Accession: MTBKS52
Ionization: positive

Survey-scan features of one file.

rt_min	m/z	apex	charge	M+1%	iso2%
1.55	277.031	2.7e1	-	-	-
1.55	674.179	1.3e1	-	-	-
1.55	328.576	7.0e0	-	-	-
1.56	175.110	1.6e1	-	-	-
1.57	348.074	3.1e1	-	-	-
1.58	169.014	1.9e1	-	-	-
1.59	113.964	2.3e1	-	-	-
1.61	139.003	2.4e1	-	-	-
1.61	211.968	1.2e1	-	-	-
1.61	361.961	9.2e0	-	-	-
1.62	127.042	1.3e1	-	-	-
1.62	256.134	2.2e1	-	-	-
1.63	128.954	2.1e1	-	-	-
1.63	147.040	1.1e1	-	-	-
1.63	147.073	9.1e0	-	-	-
1.65	228.970	3.1e1	-	-	-
1.66	170.083	1.6e1	-	-	-
1.66	348.070	1.0e1	-	-	-
1.67	121.066	1.4e1	-	-	-
1.67	186.962	1.1e1	-	-	-
1.68	158.962	2.9e1	-	-	-
1.70	130.969	1.8e1	-	-	-
1.72	141.960	4.4e1	-	-	-
1.72	128.956	2.4e1	-	-	-
1.73	141.963	4.8e1	-	-	-
1.73	121.064	1.7e1	-	-	-
1.74	158.965	3.4e1	-	-	-
1.76	128.953	2.2e1	-	-	-
1.77	348.076	2.7e1	-	-	-
1.78	124.052	2.1e1	-	-	-
1.78	130.969	1.7e1	-	-	-
1.80	102.095	8.8e0	-	-	-
1.81	538.131	4.6e1	-	-	-
1.81	104.105	9.2e0	-	-	-
1.83	830.303	7.1e0	-	-	-
1.83	292.025	6.1e0	-	-	-
1.83	129.027	9.1e0	-	-	-
1.84	416.028	1.6e1	-	-	-
1.85	205.039	3.0e1	-	-	-
1.85	159.028	1.6e1	-	-	-
1.85	121.062	7.1e0	-	-	-
1.86	275.026	2.6e1	-	-	-
1.86	524.210	1.7e1	-	-	-
1.87	381.076	1.1e1	-	-	-
1.87	217.130	1.0e1	-	-	-
1.87	171.995	7.1e0	-	-	-
1.87	129.023	6.1e0	-	-	-
1.88	119.052	3.5e1	-	-	-
1.88	189.960	2.5e1	-	-	-
1.88	485.104	1.6e1	-	-	-
1.88	124.048	1.4e1	-	-	-
1.88	535.213	1.3e1	-	-	-
1.88	711.132	9.1e0	-	-	-
1.88	525.197	7.1e0	-	-	-
1.89	538.137	3.3e1	-	-	-
1.89	299.073	1.1e1	-	-	-
1.89	219.139	4.4e1	-	-	-
1.89	259.048	1.9e1	-	-	-
1.89	175.092	1.4e1	-	-	-
1.90	219.053	1.8e1	-	-	-
1.90	148.056	1.0e1	-	-	-
1.91	158.967	3.5e1	-	-	-
1.91	189.123	3.0e1	-	-	-
1.91	219.046	1.8e1	-	-	-
1.92	169.014	3.6e1	-	-	-
1.93	115.964	6.1e0	-	-	-
1.94	116.069	8.9e0	-	-	-
1.94	252.075	1.6e1	-	-	-
2.00	113.965	2.2e1	-	-	-
2.00	130.969	2.0e1	-	-	-
2.00	128.953	1.7e1	-	-	-
2.00	281.047	6.3e0	-	-	-
2.00	148.064	7.1e0	-	-	-
2.01	375.235	1.1e1	-	-	-
2.03	116.072	3.5e1	-	-	-
2.05	447.211	3.1e1	-	-	-
2.06	186.079	1.7e1	-	-	-
2.07	182.081	9.1e0	-	-	-
2.08	260.161	1.8e1	-	-	-
2.10	278.122	1.1e1	-	-	-
2.11	184.063	3.5e1	-	-	-
2.11	128.954	2.3e1	-	-	-
2.11	153.019	1.1e1	-	-	-
2.12	171.032	3.0e1	-	-	-
2.14	422.111	2.6e1	-	-	-
2.16	375.200	6.9e0	-	-	-
2.16	129.099	6.1e0	-	-	-
2.16	478.121	4.3e1	-	-	-
2.19	158.962	5.3e1	-	-	-
2.19	145.047	1.0e1	-	-	-
2.19	117.940	8.7e0	-	-	-
2.20	150.052	1.4e1	-	-	-
2.20	171.151	7.1e0	-	-	-
2.22	171.158	8.1e0	-	-	-
2.22	166.083	1.0e1	-	-	-
2.24	361.194	9.9e0	-	-	-
2.25	111.025	1.5e1	-	-	-
2.25	201.124	7.1e0	-	-	-
2.26	158.966	5.3e1	-	-	-
2.26	351.112	4.8e1	-	-	-
